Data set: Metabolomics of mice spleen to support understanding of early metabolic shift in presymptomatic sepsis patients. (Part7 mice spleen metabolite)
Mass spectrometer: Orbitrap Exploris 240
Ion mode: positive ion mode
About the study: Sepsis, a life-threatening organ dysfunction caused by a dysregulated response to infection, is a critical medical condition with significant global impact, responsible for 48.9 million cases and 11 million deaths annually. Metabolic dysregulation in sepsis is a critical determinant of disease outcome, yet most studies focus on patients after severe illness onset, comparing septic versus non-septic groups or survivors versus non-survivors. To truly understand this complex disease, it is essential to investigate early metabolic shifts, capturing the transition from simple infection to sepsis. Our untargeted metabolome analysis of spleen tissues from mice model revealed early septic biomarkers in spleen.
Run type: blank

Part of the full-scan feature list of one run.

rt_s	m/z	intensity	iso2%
803	158.118	6.2e4	-
804	143.107	7.2e4	-
804	213.160	6.8e4	-
804	365.303	6.4e4	-
804	279.232	6.3e4	-
804	565.855	6.3e4	-
804	672.411	4.9e4	-
804	612.468	1.0e5	-
804	272.258	6.9e4	-
804	311.295	6.4e4	-
804	88.039	5.8e4	-
805	469.296	7.4e4	-
805	394.352	6.6e4	-
805	97.101	6.2e4	-
806	96.044	8.1e4	-
806	439.379	6.7e4	-
806	502.840	5.0e4	-
806	397.272	6.4e4	-
806	257.248	5.2e4	-
807	452.395	2.3e5	-
807	415.211	7.7e4	-
807	297.242	7.3e4	-
807	230.183	7.0e4	-
807	206.988	6.6e4	-
807	380.337	6.2e4	-
807	196.126	6.0e4	-
807	185.154	5.2e4	-
808	253.143	8.5e4	-
808	760.463	7.3e4	-
808	131.070	7.1e4	-
808	154.123	6.6e4	-
808	210.110	5.7e4	-
808	89.964	5.5e4	-
808	184.133	5.5e4	-
808	70.073	7.4e4	-
808	152.969	6.9e4	-
808	380.301	6.7e4	-
809	313.178	6.7e4	-
809	246.178	6.2e4	-
809	489.314	5.7e4	-
809	215.070	5.6e4	-
810	440.869	5.4e4	-
810	408.368	1.1e5	-
810	197.117	7.2e4	-
810	573.358	6.6e4	-
810	114.066	6.1e4	-
811	568.442	1.2e5	-
811	193.970	7.3e4	-
811	127.075	6.9e4	-
811	554.410	6.2e4	-
811	136.990	5.9e4	-
811	230.890	5.8e4	-
811	129.048	5.7e4	-
811	600.698	5.6e4	-
811	447.283	5.5e4	-
812	197.154	6.5e4	-
812	163.075	6.4e4	-
812	700.262	6.0e4	-
812	200.164	5.9e4	-
813	427.391	1.9e5	-
813	174.962	7.2e4	-
813	587.868	6.7e4	-
813	181.987	6.5e4	-
813	422.311	6.2e4	-
813	309.227	5.8e4	-
813	148.097	5.7e4	-
813	656.402	5.5e4	-
813	508.457	7.3e4	-
813	601.375	6.8e4	-
814	350.947	9.3e4	-
814	187.096	6.9e4	-
814	551.345	6.6e4	-
814	337.932	6.1e4	-
814	282.204	6.1e4	-
815	303.289	1.5e5	-
815	103.050	7.8e4	-
815	503.799	6.9e4	-
815	67.054	6.7e4	-
815	653.407	5.9e4	-
815	524.416	1.4e5	-
815	702.214	7.2e4	-
815	177.956	7.1e4	-
815	153.127	6.5e4	-
815	172.170	6.2e4	-
815	700.428	6.0e4	-
816	255.158	8.3e4	-
816	103.075	6.2e4	-
816	319.284	5.8e4	-
816	328.012	5.7e4	-
817	522.597	7.0e4	-
817	220.935	6.3e4	-
817	446.802	6.2e4	-
817	185.154	5.7e4	-
817	535.335	9.0e4	-
817	136.990	7.9e4	-
817	135.117	6.9e4	-
817	326.147	6.2e4	-
817	245.051	5.4e4	-
817	233.175	4.9e4	-
818	213.160	7.1e4	-
818	394.352	7.0e4	-
818	350.327	6.6e4	-
818	193.159	6.2e4	-
819	272.258	6.8e4	-
819	297.242	5.9e4	-
819	125.107	5.7e4	-
819	489.315	5.1e4	-
819	296.899	7.8e4	-
819	158.962	5.4e4	-
821	716.552	8.4e4	-
821	804.490	6.5e4	-
821	184.133	6.3e4	-
821	268.227	5.9e4	-
821	168.102	8.9e4	-
821	300.290	7.2e4	-
822	97.101	7.6e4	-
822	193.122	7.6e4	-
822	631.393	7.3e4	-
822	183.174	7.1e4	-
822	200.165	6.5e4	-
822	143.107	6.0e4	-
822	88.087	6.0e4	-
822	700.260	5.5e4	-
823	480.390	1.0e5	-
823	701.410	7.6e4	-
823	469.295	7.5e4	-
823	125.032	7.4e4	-
823	206.988	6.0e4	-
823	397.272	5.5e4	-
823	477.302	8.5e4	-
823	549.507	6.3e4	-
823	556.442	5.4e4	-
824	672.526	1.2e5	-
824	244.227	7.4e4	-
824	684.203	6.9e4	-
824	88.022	6.3e4	-
825	467.301	7.2e4	-
825	70.073	6.9e4	-
825	361.222	6.9e4	-
825	270.279	6.7e4	-
825	332.289	6.0e4	-
825	85.101	6.8e4	-
825	422.311	6.2e4	-
825	313.310	6.2e4	-
825	230.890	6.2e4	-
825	384.838	5.9e4	-
825	639.397	5.9e4	-
825	267.268	5.8e4	-
825	213.112	5.6e4	-
825	233.175	5.6e4	-
826	332.860	9.1e4	-
826	379.282	8.2e4	-
826	521.828	7.4e4	-
826	614.572	7.1e4	-
826	197.154	6.8e4	-
826	320.920	6.7e4	-
826	88.039	6.7e4	-
826	153.127	6.2e4	-
826	218.212	6.0e4	-
826	196.126	5.4e4	-
826	121.954	5.2e4	-
827	557.348	9.3e4	-
827	288.290	6.7e4	-
827	209.138	5.0e4	-
827	366.373	2.5e5	-
827	628.499	1.7e5	-
827	142.123	7.0e4	-
827	330.009	6.1e4	-
827	154.123	5.7e4	-
827	335.279	5.2e4	-
828	340.394	1.2e5	-
828	388.355	8.0e4	-
828	197.117	7.2e4	-
828	125.032	6.9e4	-
828	347.125	6.9e4	-
828	343.296	6.5e4	-
828	331.889	6.5e4	-
828	328.012	5.9e4	-
828	528.768	5.5e4	-
829	517.778	8.0e4	-
829	150.112	7.9e4	-
829	265.252	7.5e4	-
829	464.431	7.1e4	-
829	93.070	6.5e4	-
829	431.778	6.5e4	-
829	566.570	5.1e4	-
829	470.812	1.0e5	-
829	600.697	7.0e4	-
829	440.869	6.9e4	-
829	365.303	6.4e4	-
829	158.118	6.3e4	-
829	439.379	6.2e4	-
829	469.329	5.9e4	-
829	148.097	5.2e4	-
830	584.473	2.0e5	-
830	367.376	7.6e4	-
830	522.597	6.9e4	-
830	282.204	6.1e4	-
830	184.133	5.5e4	-
830	88.087	5.3e4	-
831	89.964	6.7e4	-
831	246.862	6.9e4	-
831	85.101	6.7e4	-
831	568.442	6.3e4	-
831	653.406	5.3e4	-
832	246.178	8.0e4	-
832	135.102	6.3e4	-
832	168.102	5.4e4	-
832	656.494	5.1e4	-
833	601.374	6.0e4	-
833	119.085	6.1e4	-
833	172.170	5.9e4	-
834	540.447	2.7e5	-
834	243.195	7.4e4	-
834	481.891	6.7e4	-
834	193.159	6.2e4	-
834	447.282	5.9e4	-
834	70.073	5.7e4	-
834	348.311	6.4e4	-
834	380.301	5.8e4	-
835	113.096	7.4e4	-
835	241.143	5.6e4	-
836	308.295	9.3e4	-
836	541.450	7.9e4	-
836	716.437	7.7e4	-
836	524.416	7.4e4	-
836	787.603	5.8e4	-
836	308.279	5.6e4	-
836	268.227	5.5e4	-
836	133.959	4.8e4	-
836	701.410	7.6e4	-
836	440.869	7.0e4	-
836	631.392	6.3e4	-
836	103.075	6.3e4	-
836	528.768	5.4e4	-
837	467.301	6.9e4	-
837	88.022	6.4e4	-
837	336.311	4.8e4	-
838	804.489	8.5e4	-
838	369.384	7.9e4	-
838	503.799	7.2e4	-
838	288.290	7.0e4	-
838	114.055	5.9e4	-
838	244.227	5.4e4	-
838	518.812	7.5e4	-
838	521.828	6.8e4	-
839	557.349	7.6e4	-
839	431.777	6.7e4	-
839	350.327	6.5e4	-
839	359.352	6.4e4	-
839	119.086	6.1e4	-
839	551.345	6.1e4	-
839	331.889	5.9e4	-
839	330.009	5.8e4	-
839	489.314	4.8e4	-
840	496.421	2.7e5	-
840	187.133	7.8e4	-
840	150.113	6.5e4	-
840	168.102	6.4e4	-
840	337.932	5.2e4	-
840	481.817	9.5e4	-
840	521.773	8.0e4	-
840	123.055	6.5e4	-
841	253.142	5.7e4	-
841	129.048	5.7e4	-
841	237.148	5.5e4	-
841	440.268	5.5e4	-
842	213.160	6.7e4	-
842	213.185	6.4e4	-
842	372.319	5.6e4	-
842	121.954	5.3e4	-
842	135.102	7.1e4	-
842	543.842	7.0e4	-
842	196.126	6.5e4	-
842	220.934	6.1e4	-
843	452.395	2.7e5	-
843	573.358	7.2e4	-
843	472.780	7.1e4	-
843	365.303	7.0e4	-
843	549.507	6.6e4	-
843	313.310	5.6e4	-
843	192.008	5.1e4	-
843	257.248	5.0e4	-
844	86.060	9.6e4	-
844	237.185	7.4e4	-
844	200.165	7.2e4	-
844	300.290	7.0e4	-
844	181.987	6.3e4	-
844	320.316	7.0e4	-
844	177.956	5.3e4	-
845	303.289	2.6e5	-
845	408.368	2.3e5	-
845	391.342	7.9e4	-
845	631.392	7.3e4	-
845	343.296	6.8e4	-
845	595.372	6.3e4	-
845	571.430	5.3e4	-
846	518.369	1.0e5	-
846	206.988	7.6e4	-
846	158.118	6.9e4	-
846	207.174	6.2e4	-
846	246.863	7.4e4	-
846	511.327	7.3e4	-
846	97.101	6.7e4	-
847	347.316	1.1e5	-
847	127.112	9.0e4	-
847	568.442	8.8e4	-
847	633.280	8.2e4	-
847	517.778	8.1e4	-
847	471.796	7.5e4	-
847	127.075	7.3e4	-
847	148.977	6.5e4	-
847	719.704	6.4e4	-
847	230.183	6.1e4	-
847	481.891	5.8e4	-
847	253.946	5.7e4	-
848	287.269	7.4e4	-
848	760.463	6.8e4	-
848	402.358	6.6e4	-
848	503.799	5.7e4	-
848	364.342	1.5e5	-
848	183.138	9.4e4	-
849	297.279	1.6e5	-
849	163.075	7.6e4	-
849	153.127	6.4e4	-
849	279.232	6.2e4	-
849	532.710	5.3e4	-
850	337.272	1.1e5	-
850	469.296	7.9e4	-
850	469.329	6.6e4	-
850	89.964	6.3e4	-
850	684.204	6.0e4	-
850	810.599	5.1e4	-
850	299.162	5.1e4	-
850	524.416	8.7e4	-
850	420.405	5.9e4	-
850	332.290	5.8e4	-
850	130.123	4.7e4	-
851	804.490	7.6e4	-
851	600.698	6.3e4	-
851	172.170	6.0e4	-
851	218.212	5.6e4	-
852	93.070	5.6e4	-
852	135.102	5.6e4	-
852	361.222	6.6e4	-
852	211.094	6.0e4	-
852	744.454	4.8e4	-
853	671.236	8.1e4	-
853	422.311	5.3e4	-
854	557.348	8.9e4	-
854	467.301	6.9e4	-
854	225.185	6.2e4	-
854	431.778	5.4e4	-
854	472.780	7.4e4	-
854	347.125	7.3e4	-
854	601.373	6.1e4	-
854	119.086	6.1e4	-
855	554.410	8.6e4	-
855	380.337	6.6e4	-
855	632.277	2.8e5	-
855	670.233	2.6e5	-
855	139.075	7.6e4	-
855	267.268	5.1e4	-
856	587.868	9.0e4	-
856	595.371	6.3e4	-
856	268.227	6.3e4	-
856	245.051	6.2e4	-
856	440.869	6.0e4	-
856	67.054	5.7e4	-
857	193.159	8.2e4	-
857	288.290	5.7e4	-
857	548.452	1.8e5	-
857	237.185	7.8e4	-
857	719.703	6.4e4	-
858	127.075	6.5e4	-
858	700.261	5.1e4	-
859	198.185	7.4e4	-
859	631.894	6.8e4	-
859	402.358	6.2e4	-
859	513.416	6.1e4	-
859	150.113	5.3e4	-
859	88.022	5.0e4	-
859	521.829	7.6e4	-
859	716.437	7.0e4	-
859	551.345	7.0e4	-
859	85.101	6.9e4	-
859	172.170	6.3e4	-
859	210.110	5.2e4	-
860	649.303	3.7e5	-
860	422.311	7.6e4	-
860	190.988	7.1e4	-
860	533.341	6.1e4	-
861	457.329	8.8e4	-
861	279.231	6.5e4	-
861	103.075	6.0e4	-
861	73.969	5.5e4	-
861	359.243	8.5e4	-
861	564.359	8.1e4	-
861	573.358	7.9e4	-
861	326.147	7.6e4	-
